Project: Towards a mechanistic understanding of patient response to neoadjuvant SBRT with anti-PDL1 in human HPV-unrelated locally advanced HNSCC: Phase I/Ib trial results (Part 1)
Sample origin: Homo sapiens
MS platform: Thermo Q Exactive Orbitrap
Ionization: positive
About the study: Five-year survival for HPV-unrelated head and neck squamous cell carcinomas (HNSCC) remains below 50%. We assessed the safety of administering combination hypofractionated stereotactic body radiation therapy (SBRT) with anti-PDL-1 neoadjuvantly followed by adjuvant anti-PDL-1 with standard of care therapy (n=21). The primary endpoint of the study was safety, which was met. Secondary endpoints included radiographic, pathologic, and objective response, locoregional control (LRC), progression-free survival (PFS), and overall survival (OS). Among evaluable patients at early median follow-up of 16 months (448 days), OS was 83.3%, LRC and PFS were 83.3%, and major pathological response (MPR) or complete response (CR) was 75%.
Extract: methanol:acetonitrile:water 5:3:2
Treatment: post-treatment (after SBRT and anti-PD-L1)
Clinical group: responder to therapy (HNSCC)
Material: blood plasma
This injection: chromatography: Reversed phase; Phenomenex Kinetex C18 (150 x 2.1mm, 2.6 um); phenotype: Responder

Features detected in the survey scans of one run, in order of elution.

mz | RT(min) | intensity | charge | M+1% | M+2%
188.055 | 0.84 | 3.2e5 | - | - | -
211.058 | 0.84 | 3.2e5 | - | - | -
125.024 | 0.84 | 3.1e5 | - | - | -
234.060 | 0.84 | 3.0e5 | - | - | -
152.034 | 0.84 | 2.7e5 | - | - | -
183.084 | 0.84 | 2.4e5 | - | - | -
410.022 | 0.84 | 1.9e5 | 1 | 41 | -
180.029 | 0.84 | 1.9e5 | - | - | -
294.101 | 0.84 | 1.8e5 | - | - | -
324.129 | 0.84 | 1.7e5 | - | - | -
216.050 | 0.84 | 1.6e5 | - | - | -
594.114 | 0.84 | 1.5e5 | - | - | -
198.040 | 0.84 | 1.3e5 | - | - | -
189.039 | 0.84 | 1.3e5 | - | - | -
439.980 | 0.84 | 1.3e5 | - | - | -
207.050 | 0.84 | 1.1e5 | - | - | -
119.049 | 0.84 | 1.1e5 | - | - | -
161.044 | 0.84 | 9.0e4 | - | - | -
408.032 | 0.84 | 7.8e4 | - | - | -
158.081 | 0.84 | 7.3e4 | - | - | -
241.216 | 0.84 | 7.2e4 | - | - | -
105.019 | 0.84 | 5.9e4 | - | - | -
106.050 | 0.84 | 5.7e4 | - | - | -
180.000 | 0.84 | 4.6e4 | - | - | -
181.122 | 0.84 | 4.3e4 | - | - | -
211.169 | 0.84 | 4.3e4 | - | - | -
291.011 | 0.84 | 4.2e4 | - | - | -
84.021 | 0.84 | 4.0e4 | - | - | -
128.034 | 0.84 | 4.0e4 | - | - | -
451.988 | 0.84 | 3.5e4 | - | - | -
225.149 | 0.84 | 2.8e4 | - | - | -
786.141 | 0.84 | 2.4e5 | 1 | 28 | -
631.006 | 0.84 | 1.4e5 | 1 | 29 | -
385.061 | 0.84 | 1.4e5 | - | - | -
599.057 | 0.84 | 1.3e5 | 1 | 45 | -
208.365 | 0.84 | 8.3e4 | - | - | -
211.777 | 0.84 | 7.8e4 | - | - | -
154.050 | 0.84 | 6.3e4 | - | - | -
216.791 | 0.84 | 5.8e4 | - | - | -
520.985 | 0.84 | 5.5e4 | - | - | -
601.046 | 0.84 | 5.5e4 | - | - | -
500.047 | 0.84 | 5.3e4 | - | - | -
667.175 | 0.84 | 5.0e4 | - | - | -
170.045 | 0.84 | 4.7e4 | - | - | -
153.018 | 0.84 | 4.4e4 | - | - | -
117.066 | 0.84 | 4.4e4 | - | - | -
89.072 | 0.84 | 4.1e4 | - | - | -
71.050 | 0.84 | 4.0e4 | - | - | -
356.992 | 0.84 | 3.4e4 | - | - | -
406.138 | 0.84 | 3.3e4 | - | - | -
191.540 | 0.84 | 2.8e4 | - | - | -
404.034 | 0.85 | 1.6e5 | - | - | -
99.045 | 0.85 | 1.5e5 | - | - | -
441.979 | 0.85 | 7.2e4 | - | - | -
131.070 | 0.85 | 2.7e4 | - | - | -
241.179 | 0.85 | 2.6e4 | - | - | -
521.117 | 0.85 | 2.4e4 | - | - | -
108.045 | 0.85 | 7.2e4 | - | - | -
143.070 | 0.85 | 5.1e4 | - | - | -
374.108 | 0.85 | 5.0e4 | - | - | -
469.999 | 0.85 | 4.3e4 | - | - | -
153.041 | 0.85 | 3.7e4 | - | - | -
97.065 | 0.85 | 3.5e4 | - | - | -
142.123 | 0.85 | 3.2e4 | - | - | -
138.066 | 0.85 | 3.2e4 | - | - | -
128.062 | 0.86 | 3.8e4 | - | - | -
257.046 | 0.86 | 2.7e4 | - | - | -
440.981 | 0.86 | 2.2e5 | - | - | -
283.263 | 0.86 | 1.1e5 | - | - | -
149.045 | 0.86 | 1.0e5 | - | - | -
433.978 | 0.86 | 1.0e5 | - | - | -
807.061 | 0.86 | 1.0e5 | 1 | 32 | -
299.079 | 0.86 | 5.5e4 | - | - | -
374.097 | 0.86 | 3.8e4 | - | - | -
762.178 | 0.86 | 3.4e4 | - | - | -
309.024 | 0.87 | 9.9e4 | - | - | -
128.042 | 0.87 | 6.6e4 | - | - | -
295.102 | 0.87 | 3.9e4 | - | - | -
199.042 | 0.87 | 2.9e4 | - | - | -
129.055 | 0.88 | 1.4e5 | - | - | -
129.046 | 0.88 | 8.8e4 | - | - | -
109.029 | 0.88 | 3.7e4 | - | - | -
168.102 | 0.88 | 2.9e4 | - | - | -
153.054 | 0.88 | 2.8e4 | - | - | -
147.044 | 0.88 | 8.3e4 | - | - | -
88.113 | 0.88 | 4.2e4 | - | - | -
158.117 | 0.88 | 4.0e4 | - | - | -
185.117 | 0.88 | 3.8e4 | - | - | -
233.139 | 0.88 | 3.6e4 | - | - | -
539.146 | 0.88 | 3.3e4 | - | - | -
130.077 | 0.88 | 3.2e4 | - | - | -
236.096 | 0.88 | 2.9e4 | - | - | -
162.058 | 0.89 | 6.1e4 | - | - | -
213.261 | 0.89 | 5.7e4 | - | - | -
216.794 | 0.89 | 4.9e4 | - | - | -
143.082 | 0.89 | 2.8e4 | - | - | -
407.030 | 0.89 | 3.2e5 | - | - | -
232.521 | 0.89 | 2.1e5 | - | - | -
177.087 | 0.89 | 1.8e5 | - | - | -
616.038 | 0.89 | 1.6e5 | - | - | -
